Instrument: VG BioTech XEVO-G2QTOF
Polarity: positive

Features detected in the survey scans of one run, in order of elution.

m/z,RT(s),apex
140.998,645,2.0e2
158.988,645,1.1e2
156.991,645,2.0e2
110.021,645,2.6e2
99.510,645,1.5e2
131.533,645,3.3e2
171.144,645,1.2e2
141.982,646,2.3e2
195.993,646,1.4e2
130.156,646,1.1e2
223.991,646,3.3e2
132.529,646,1.2e2
112.519,646,4.0e2
91.501,646,2.0e2
174.957,646,1.3e2
354.408,646,1.8e2
89.507,646,1.2e2
284.910,647,3.4e2
255.235,647,2.7e2
284.271,647,2.6e2
780.560,647,1.7e2
149.026,648,1.6e2
253.213,648,1.1e2
236.138,648,1.3e2
268.269,649,1.7e2
91.500,649,1.6e2
526.432,649,1.3e2
171.150,649,2.5e2
301.215,649,1.1e2
223.992,649,3.0e2
780.551,649,1.4e2
381.082,649,1.1e2
940.555,649,2.4e2
363.319,650,1.3e2
142.125,650,1.6e2
468.397,650,1.3e2
363.308,651,2.3e2
482.395,651,2.0e2
702.535,651,1.4e2
284.908,652,2.6e2
658.506,652,2.2e2
269.250,652,2.1e2
424.374,652,1.8e2
268.086,652,1.8e2
547.373,652,1.7e2
128.108,652,1.9e2
187.125,652,1.4e2
115.075,652,1.2e2
109.522,653,3.8e2
227.202,653,3.2e2
265.252,653,3.1e2
449.118,653,2.5e2
163.040,653,2.4e2
524.363,653,2.2e2
780.543,653,4.1e2
780.572,653,3.3e2
422.392,653,1.9e2
812.526,653,1.2e2
509.405,653,3.4e2
635.435,653,2.5e2
381.076,653,1.7e2
381.237,653,1.2e2
153.128,654,3.8e2
445.124,654,3.3e2
466.408,654,2.4e2
548.363,654,2.3e2
280.272,654,2.0e2
338.332,654,1.6e2
311.297,654,1.6e2
213.220,654,1.4e2
723.457,654,3.3e2
245.227,654,3.1e2
282.255,654,2.9e2
137.132,654,2.5e2
702.541,654,2.4e2
227.198,654,1.9e2
285.272,654,1.9e2
811.513,654,1.7e2
182.961,654,1.7e2
571.458,654,1.6e2
135.116,654,1.4e2
247.240,654,1.4e2
228.231,654,1.4e2
381.346,654,1.3e2
223.206,654,1.2e2
422.380,655,3.8e2
373.256,655,3.3e2
658.518,655,3.2e2
335.199,655,2.8e2
547.380,655,2.8e2
378.346,655,2.4e2
282.279,655,2.4e2
355.285,655,2.1e2
279.164,655,1.8e2
123.117,655,1.6e2
259.204,655,1.6e2
235.206,655,3.4e2
371.261,655,2.7e2
378.325,655,2.5e2
109.101,655,2.1e2
313.274,655,2.1e2
280.258,655,2.0e2
811.534,655,1.8e2
371.254,656,3.4e2
422.362,656,2.4e2
679.452,656,2.3e2
449.101,656,2.1e2
337.218,656,1.2e2
636.406,656,1.2e2
616.399,656,3.8e2
411.214,656,3.4e2
591.501,656,3.3e2
381.352,656,3.2e2
391.288,656,3.1e2
280.266,656,3.0e2
343.228,656,2.6e2
199.171,656,2.1e2
311.294,656,2.0e2
255.198,656,1.9e2
723.473,656,1.9e2
597.464,656,1.6e2
269.246,656,1.6e2
136.061,656,1.4e2
525.233,656,1.3e2
618.425,657,3.3e2
679.435,657,3.2e2
235.135,657,2.9e2
253.218,657,2.5e2
158.152,657,2.1e2
167.107,657,2.0e2
365.250,657,1.7e2
489.321,657,1.5e2
121.101,657,1.4e2
110.020,657,4.2e2
570.461,657,4.1e2
333.299,657,4.1e2
438.371,657,4.0e2
504.345,657,3.1e2
282.246,657,2.4e2
614.495,657,2.3e2
615.488,657,2.2e2
634.408,657,2.0e2
703.533,657,1.3e2
211.208,657,1.2e2
435.291,658,3.8e2
658.515,658,2.9e2
241.214,658,2.8e2
394.350,658,2.7e2
399.256,658,1.9e2
251.196,658,1.6e2
633.398,658,1.4e2
207.140,658,1.3e2
634.462,658,1.2e2
459.330,659,2.4e2
591.496,659,2.4e2
195.124,659,2.3e2
483.410,659,2.1e2
635.399,659,1.8e2
236.148,659,1.7e2
211.171,659,1.4e2
548.375,659,1.3e2
279.159,660,3.8e2
136.022,660,3.4e2
315.198,660,2.8e2
570.455,660,2.7e2
439.385,660,2.4e2
473.312,660,2.0e2
253.251,660,1.8e2
124.086,660,1.7e2
767.494,660,1.7e2
711.360,660,1.6e2
89.059,660,1.3e2
225.167,660,1.3e2
731.118,661,2.7e2
795.241,661,2.6e2
791.523,661,2.5e2
170.099,661,2.4e2
235.184,661,1.5e2
365.175,661,1.4e2
293.210,662,3.4e2
711.203,662,2.9e2
795.264,662,2.9e2
171.137,662,2.1e2
533.345,662,1.9e2
384.350,662,1.2e2
139.988,662,1.1e2
295.212,663,2.0e2
100.074,663,1.6e2
309.227,664,1.9e2
353.218,664,1.3e2
187.126,665,3.2e2
791.504,665,2.7e2
295.224,665,2.2e2
237.148,665,1.7e2
100.076,665,1.6e2
231.102,665,1.5e2
679.428,665,1.4e2
111.116,665,1.3e2
544.218,665,1.2e2
354.405,665,3.4e2
